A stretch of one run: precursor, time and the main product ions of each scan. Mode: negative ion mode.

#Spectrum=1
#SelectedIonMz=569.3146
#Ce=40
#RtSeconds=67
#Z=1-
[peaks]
190.1175/11;
288.0091/10;
301.7789/22;
469.2576/11;
485.2822/100
//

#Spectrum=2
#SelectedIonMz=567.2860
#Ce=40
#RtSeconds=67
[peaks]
53.9198/5;
118.9726/4;
301.7903/16;
469.2539/8;
485.2829/100
//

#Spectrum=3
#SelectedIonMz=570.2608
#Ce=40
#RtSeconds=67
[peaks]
56.9397/4;
62.9630/6;
301.7780/6;
442.3913/4;
469.2523/9;
485.2824/100;
486.2837/19;
558.0777/5;
570.2609/22
//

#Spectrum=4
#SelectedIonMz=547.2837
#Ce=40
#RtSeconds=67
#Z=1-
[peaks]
301.8037/19;
433.7260/16;
485.2824/100;
518.9435/17
//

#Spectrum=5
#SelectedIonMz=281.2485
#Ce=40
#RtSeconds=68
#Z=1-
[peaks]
224.0692/1;
281.2485/100
//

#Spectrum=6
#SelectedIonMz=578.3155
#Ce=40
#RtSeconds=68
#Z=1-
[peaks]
272.2950/5;
295.7011/5;
301.7997/14;
334.1508/5;
378.0277/5;
469.2507/7;
485.2819/100
//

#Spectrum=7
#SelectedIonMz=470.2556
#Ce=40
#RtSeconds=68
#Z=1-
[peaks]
86.0224/33;
98.0753/33;
117.0174/44;
155.9425/34;
167.0044/41;
301.7796/36;
470.2568/100
//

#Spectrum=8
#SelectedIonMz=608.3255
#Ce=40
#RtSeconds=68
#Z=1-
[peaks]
67.0865/7;
90.0361/6;
122.0352/8;
133.8997/7;
301.7924/15;
319.8824/7;
335.9284/7;
485.2825/100;
486.2883/10;
542.5027/6
//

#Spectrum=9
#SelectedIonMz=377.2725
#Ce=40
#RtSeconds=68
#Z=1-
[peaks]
52.9997/42;
301.7684/95;
301.8076/100;
328.1311/44
//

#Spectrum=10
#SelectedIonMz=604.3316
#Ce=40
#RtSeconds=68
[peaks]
98.0603/11;
154.0903/13;
301.7717/45;
301.8138/29;
310.6762/12;
485.2838/100
//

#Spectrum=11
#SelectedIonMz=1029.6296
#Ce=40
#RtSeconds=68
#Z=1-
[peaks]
469.2500/8;
485.2828/100
//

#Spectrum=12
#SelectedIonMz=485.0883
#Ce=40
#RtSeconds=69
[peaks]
53.9195/23;
53.9229/12;
62.9629/57;
78.9578/20;
280.1242/25;
301.7847/14;
399.9007/4;
400.8761/4;
413.1903/5;
421.3094/22;
428.2145/6;
453.2213/4;
455.2314/5;
469.2522/100;
470.2589/6
//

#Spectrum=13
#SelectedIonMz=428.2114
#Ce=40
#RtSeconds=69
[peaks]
82.4049/74;
121.2275/69;
134.9149/69;
158.4021/69;
187.4933/74;
196.3422/69;
301.8024/100
//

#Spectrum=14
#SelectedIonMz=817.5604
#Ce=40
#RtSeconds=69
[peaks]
63.9308/17;
85.0174/18;
138.0100/20;
301.7903/75;
308.8261/18;
485.2845/100
//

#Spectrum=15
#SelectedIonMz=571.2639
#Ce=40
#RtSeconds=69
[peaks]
59.0157/6;
89.0252/7;
127.0499/5;
206.0206/6;
301.8067/6;
470.2563/9;
486.2859/100;
487.2915/15;
571.2663/21
//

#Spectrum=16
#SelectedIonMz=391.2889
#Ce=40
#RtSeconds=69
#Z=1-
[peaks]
59.0125/100;
97.9458/3;
98.1077/3;
111.8584/4;
250.2881/4;
301.8050/4
//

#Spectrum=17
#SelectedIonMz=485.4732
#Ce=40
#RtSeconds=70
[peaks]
53.9195/33;
53.9228/16;
62.9628/52;
78.9577/20;
280.1230/25;
301.7932/6;
421.3112/22;
455.2350/7;
469.2510/100;
469.3244/6
//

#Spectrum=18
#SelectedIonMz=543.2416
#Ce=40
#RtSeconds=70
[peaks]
61.0644/17;
98.1019/16;
148.9717/18;
301.7886/28;
469.2497/17;
485.2810/100;
522.0789/23;
543.2423/28
//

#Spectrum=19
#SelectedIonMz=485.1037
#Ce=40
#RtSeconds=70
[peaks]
53.9195/18;
53.9227/11;
62.9629/43;
67.0439/4;
78.9579/18;
149.9367/4;
172.1865/5;
280.1239/22;
301.7809/5;
421.3117/25;
455.2370/6;
469.2509/100
//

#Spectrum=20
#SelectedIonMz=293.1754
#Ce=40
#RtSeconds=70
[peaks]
71.0129/12;
78.0213/10;
96.9590/31;
135.9200/9;
136.0884/43;
192.1149/24;
193.1597/81;
220.1471/64;
221.1537/100;
236.1055/80;
249.1855/33;
293.1762/93
//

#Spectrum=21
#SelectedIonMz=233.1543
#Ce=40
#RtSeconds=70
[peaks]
59.0125/16;
133.8247/3;
168.1640/3;
214.9131/9;
233.1543/100
//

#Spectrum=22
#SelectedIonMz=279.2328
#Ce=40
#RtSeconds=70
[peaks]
57.7499/6;
58.3294/6;
77.6301/7;
100.2436/7;
137.6210/7;
194.7657/6;
279.2328/100
//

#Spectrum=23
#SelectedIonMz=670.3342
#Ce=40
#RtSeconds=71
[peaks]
190.8023/34;
200.2149/31;
301.7863/100;
301.8243/30;
421.1407/33;
485.2845/44;
538.3383/28
//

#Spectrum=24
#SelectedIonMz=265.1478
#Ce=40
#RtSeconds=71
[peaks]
64.8675/6;
75.0012/6;
82.3280/7;
86.6906/7;
96.9589/100;
206.4821/7;
265.1473/91
//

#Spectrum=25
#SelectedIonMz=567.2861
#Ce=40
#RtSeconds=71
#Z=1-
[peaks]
73.9329/8;
75.0389/9;
301.7727/21;
301.8129/18;
463.6920/9;
485.2809/100
//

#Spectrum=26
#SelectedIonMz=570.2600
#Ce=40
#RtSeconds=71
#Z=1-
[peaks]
50.9519/14;
82.0556/18;
91.9563/15;
113.1352/14;
301.7701/20;
301.8033/32;
349.7906/19;
485.2801/100;
570.2578/31
//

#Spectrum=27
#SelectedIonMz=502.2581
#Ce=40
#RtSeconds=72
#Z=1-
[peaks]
221.1754/20;
277.2182/100;
296.1446/19;
301.7859/51;
302.6996/16;
453.4363/17
//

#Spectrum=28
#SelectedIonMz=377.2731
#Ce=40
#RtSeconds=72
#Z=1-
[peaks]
53.9124/48;
119.9735/50;
142.0663/51;
301.7823/100
//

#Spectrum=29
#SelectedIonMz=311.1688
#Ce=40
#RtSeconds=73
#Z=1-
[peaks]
181.8149/11;
183.0118/48;
301.7837/11;
311.1691/100
//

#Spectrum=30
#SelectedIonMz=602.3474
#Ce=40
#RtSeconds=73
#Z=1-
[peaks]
70.9873/40;
82.9560/43;
85.9113/46;
135.0005/48;
301.8003/77;
303.2333/100;
308.9987/51;
528.3123/94
//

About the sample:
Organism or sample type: Homo sapiens
Instrument: Thermo Q Exactive HF hybrid Orbitrap
Study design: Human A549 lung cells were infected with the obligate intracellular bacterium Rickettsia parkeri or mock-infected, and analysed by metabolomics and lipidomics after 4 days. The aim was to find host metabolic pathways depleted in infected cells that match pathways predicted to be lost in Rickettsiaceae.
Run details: material: A549 cells; strain: A549; time: 4 days; treatment: mock infection (DMEM only)
Dataset: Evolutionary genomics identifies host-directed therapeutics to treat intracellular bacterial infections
